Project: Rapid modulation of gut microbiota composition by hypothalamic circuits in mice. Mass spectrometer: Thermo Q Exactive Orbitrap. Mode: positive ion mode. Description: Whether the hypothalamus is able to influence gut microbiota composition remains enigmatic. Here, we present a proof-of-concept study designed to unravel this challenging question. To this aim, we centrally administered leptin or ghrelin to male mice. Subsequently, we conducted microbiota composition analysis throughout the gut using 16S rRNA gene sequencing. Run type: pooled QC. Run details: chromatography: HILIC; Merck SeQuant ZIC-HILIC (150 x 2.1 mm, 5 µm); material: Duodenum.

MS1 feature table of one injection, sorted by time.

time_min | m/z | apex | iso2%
12.22 | 195.1128 | 6.0e4 | -
12.22 | 406.2948 | 4.7e4 | -
12.22 | 80.9931 | 3.8e4 | -
12.27 | 62.0603 | 1.5e6 | -
12.27 | 100.0757 | 1.5e6 | -
12.27 | 88.0757 | 1.3e6 | -
12.27 | 141.1134 | 1.1e6 | -
12.27 | 121.0648 | 5.5e5 | -
12.27 | 218.1135 | 5.4e5 | -
12.27 | 75.0635 | 5.1e5 | -
12.27 | 75.0572 | 3.6e5 | -
12.27 | 88.1121 | 3.6e5 | -
12.27 | 83.0583 | 3.1e5 | -
12.27 | 121.0761 | 3.1e5 | -
12.27 | 114.0336 | 2.4e5 | -
12.27 | 123.0917 | 2.0e5 | -
12.27 | 84.0444 | 1.8e5 | -
12.27 | 75.0554 | 1.5e5 | -
12.27 | 89.0709 | 1.5e5 | -
12.27 | 96.0444 | 1.3e5 | -
12.27 | 114.1276 | 1.3e5 | -
12.27 | 132.0977 | 1.2e5 | -
12.27 | 106.0685 | 1.2e5 | -
12.27 | 149.0743 | 1.2e5 | -
12.27 | 97.0761 | 1.1e5 | -
12.27 | 166.0807 | 1.0e5 | -
12.27 | 114.0551 | 1.0e5 | -
12.27 | 228.1957 | 9.5e4 | -
12.27 | 153.1022 | 8.8e4 | -
12.27 | 123.0996 | 8.4e4 | -
12.27 | 165.1022 | 8.1e4 | -
12.27 | 137.1073 | 6.8e4 | -
12.27 | 504.2810 | 6.5e4 | -
12.27 | 130.0610 | 5.5e4 | -
12.27 | 200.1030 | 5.4e4 | -
12.27 | 179.1178 | 5.4e4 | -
12.27 | 92.0706 | 5.0e4 | -
12.27 | 124.0869 | 5.0e4 | -
12.27 | 126.1278 | 4.1e4 | -
12.27 | 119.0833 | 3.8e4 | -
12.33 | 204.0979 | 8.1e5 | -
12.33 | 249.1079 | 2.5e5 | -
12.33 | 407.2649 | 1.5e5 | -
12.33 | 243.1828 | 1.4e5 | -
12.33 | 485.3588 | 1.2e5 | -
12.33 | 141.9583 | 6.0e4 | -
12.33 | 533.3252 | 5.2e4 | -
12.33 | 105.1104 | 4.9e4 | -
12.33 | 396.3102 | 3.9e4 | -
12.38 | 319.1609 | 4.9e5 | -
12.43 | 205.0819 | 3.4e5 | -
12.43 | 61.0287 | 2.6e5 | -
12.43 | 152.0221 | 2.2e5 | -
12.43 | 107.9669 | 1.6e5 | -
12.43 | 291.1634 | 1.5e5 | -
12.43 | 114.0558 | 1.3e5 | -
12.43 | 146.1175 | 1.2e5 | -
12.43 | 425.2502 | 9.9e4 | -
12.43 | 78.0460 | 9.4e4 | -
12.43 | 212.1038 | 7.8e4 | -
12.43 | 209.9460 | 6.0e4 | -
12.43 | 388.1826 | 5.7e4 | -
12.43 | 182.0303 | 5.6e4 | -
12.43 | 242.1498 | 5.5e4 | -
12.43 | 126.0914 | 5.5e4 | -
12.43 | 170.0812 | 5.3e4 | -
12.43 | 205.1181 | 5.0e4 | -
12.43 | 374.3261 | 4.7e4 | -
12.43 | 175.1164 | 4.5e4 | -
12.43 | 146.0784 | 4.2e4 | -
12.49 | 247.1651 | 3.1e5 | -
12.49 | 230.1134 | 1.7e5 | -
12.49 | 229.1183 | 9.9e4 | -
12.49 | 306.1294 | 9.7e4 | -
12.54 | 79.9898 | 1.4e6 | -
12.54 | 122.0832 | 1.2e6 | -
12.54 | 640.4389 | 6.6e5 | -
12.54 | 522.2029 | 3.5e5 | -
12.54 | 204.0867 | 2.3e5 | -
12.54 | 110.0585 | 1.9e5 | -
12.54 | 333.1401 | 1.5e5 | -
12.54 | 527.1585 | 1.1e5 | -
12.54 | 499.2665 | 8.6e4 | -
12.54 | 302.0633 | 7.9e4 | -
12.54 | 195.0876 | 5.9e4 | -
12.54 | 138.0549 | 5.9e4 | -
12.54 | 142.0975 | 3.6e4 | -
12.59 | 123.0553 | 1.0e6 | -
12.59 | 114.0619 | 7.5e5 | -
12.59 | 401.2868 | 5.3e5 | -
12.59 | 113.0710 | 4.3e5 | -
12.59 | 83.0804 | 1.9e5 | -
12.59 | 594.3240 | 1.7e5 | -
12.59 | 83.0408 | 1.2e5 | -
12.59 | 758.5689 | 1.2e5 | -
12.59 | 186.0761 | 5.8e4 | -
12.59 | 137.0709 | 5.5e4 | -
12.59 | 300.2895 | 4.6e4 | -
12.59 | 172.1081 | 4.5e4 | -
12.65 | 79.0291 | 6.2e5 | -
12.65 | 353.3241 | 1.5e5 | -
12.65 | 110.0202 | 1.4e5 | -
12.65 | 357.3552 | 8.4e4 | -
12.65 | 388.2535 | 6.2e4 | -
12.65 | 180.9898 | 5.9e4 | -
12.65 | 92.0369 | 5.8e4 | -
12.65 | 782.5670 | 5.4e4 | -
12.65 | 503.5011 | 4.9e4 | -
12.70 | 79.9898 | 1.4e6 | -
12.70 | 114.0624 | 7.4e5 | -
12.70 | 498.3396 | 6.6e5 | -
12.70 | 129.1022 | 3.3e5 | -
12.70 | 152.0819 | 1.2e5 | -
12.70 | 100.1121 | 1.0e5 | -
12.70 | 305.1454 | 8.9e4 | -
12.70 | 171.1128 | 7.0e4 | -
12.70 | 74.0713 | 7.0e4 | -
12.70 | 68.0496 | 5.9e4 | -
12.70 | 166.0975 | 5.3e4 | -
12.70 | 390.3001 | 3.9e4 | -
12.70 | 228.1339 | 3.3e4 | -
12.76 | 453.2818 | 1.2e6 | -
12.76 | 141.1135 | 1.0e6 | -
12.76 | 198.0526 | 1.0e6 | -
12.76 | 248.1238 | 4.6e5 | -
12.76 | 146.0924 | 3.2e5 | -
12.76 | 249.6733 | 2.8e5 | -
12.76 | 372.3104 | 2.2e5 | -
12.76 | 112.0506 | 2.0e5 | -
12.76 | 227.1445 | 1.6e5 | -
12.76 | 264.0969 | 1.6e5 | -
12.76 | 489.2303 | 1.6e5 | -
12.76 | 136.0756 | 1.0e5 | -
12.76 | 354.2134 | 9.6e4 | -
12.76 | 114.0755 | 9.1e4 | -
12.76 | 149.0711 | 6.4e4 | -
12.76 | 152.1071 | 6.4e4 | -
12.76 | 222.1487 | 5.8e4 | -
12.76 | 415.2909 | 5.4e4 | -
12.76 | 269.1072 | 5.1e4 | -
12.76 | 109.0717 | 4.1e4 | -
12.76 | 184.1080 | 3.9e4 | -
12.76 | 73.0842 | 3.7e4 | -
12.76 | 355.2839 | 3.6e4 | -
12.76 | 199.1806 | 3.5e4 | -
12.81 | 234.1083 | 7.5e5 | -
12.81 | 88.0757 | 6.0e5 | -
12.81 | 114.0333 | 2.9e5 | -
12.81 | 268.0944 | 2.7e5 | -
12.81 | 113.1074 | 2.1e5 | -
12.81 | 278.1344 | 1.7e5 | -
12.81 | 470.3337 | 1.5e5 | -
12.81 | 382.2446 | 1.1e5 | -
12.81 | 139.0503 | 9.8e4 | -
12.81 | 156.0768 | 9.8e4 | -
12.81 | 181.0719 | 7.6e4 | -
12.81 | 458.3336 | 7.5e4 | -
12.81 | 212.1491 | 7.0e4 | -
12.81 | 114.0806 | 6.7e4 | -
12.81 | 81.0253 | 6.6e4 | -
12.81 | 208.1192 | 6.1e4 | -
12.81 | 432.2798 | 5.9e4 | -
12.81 | 118.0652 | 5.4e4 | -
12.81 | 137.0652 | 5.3e4 | -
12.81 | 138.0662 | 4.6e4 | -
12.86 | 522.2028 | 6.0e5 | -
12.86 | 276.1188 | 3.9e5 | -
12.86 | 148.0968 | 3.9e5 | -
12.86 | 372.1876 | 8.8e4 | -
12.86 | 386.1854 | 8.7e4 | -
12.92 | 177.0870 | 9.5e5 | -
12.92 | 262.1032 | 7.6e4 | -
12.92 | 133.0738 | 5.7e4 | -
12.92 | 310.3101 | 4.4e4 | -
12.97 | 218.1135 | 1.8e6 | -
12.97 | 100.0757 | 1.6e6 | -
12.97 | 207.0975 | 1.3e6 | -
12.97 | 169.0971 | 1.2e6 | -
12.97 | 72.0809 | 6.7e5 | -
12.97 | 114.0997 | 2.5e5 | -
12.97 | 152.0705 | 2.5e5 | -
12.97 | 110.0597 | 1.4e5 | -
12.97 | 252.1440 | 1.3e5 | -
12.97 | 142.1168 | 7.8e4 | -
12.97 | 132.1131 | 7.6e4 | -
12.97 | 786.5989 | 6.5e4 | -
12.97 | 152.0586 | 6.4e4 | -
12.97 | 166.0935 | 6.3e4 | -
12.97 | 240.9247 | 6.2e4 | -
12.97 | 335.1558 | 5.9e4 | -
12.97 | 183.0845 | 5.7e4 | -
12.97 | 219.1338 | 5.6e4 | -
12.97 | 196.0968 | 5.4e4 | -
12.97 | 175.1163 | 5.1e4 | -
12.97 | 171.0765 | 5.0e4 | -
12.97 | 194.0482 | 4.2e4 | -
12.97 | 129.0740 | 4.1e4 | -
12.97 | 324.2893 | 4.1e4 | -
12.97 | 331.1609 | 4.0e4 | -
12.97 | 638.5711 | 3.9e4 | -
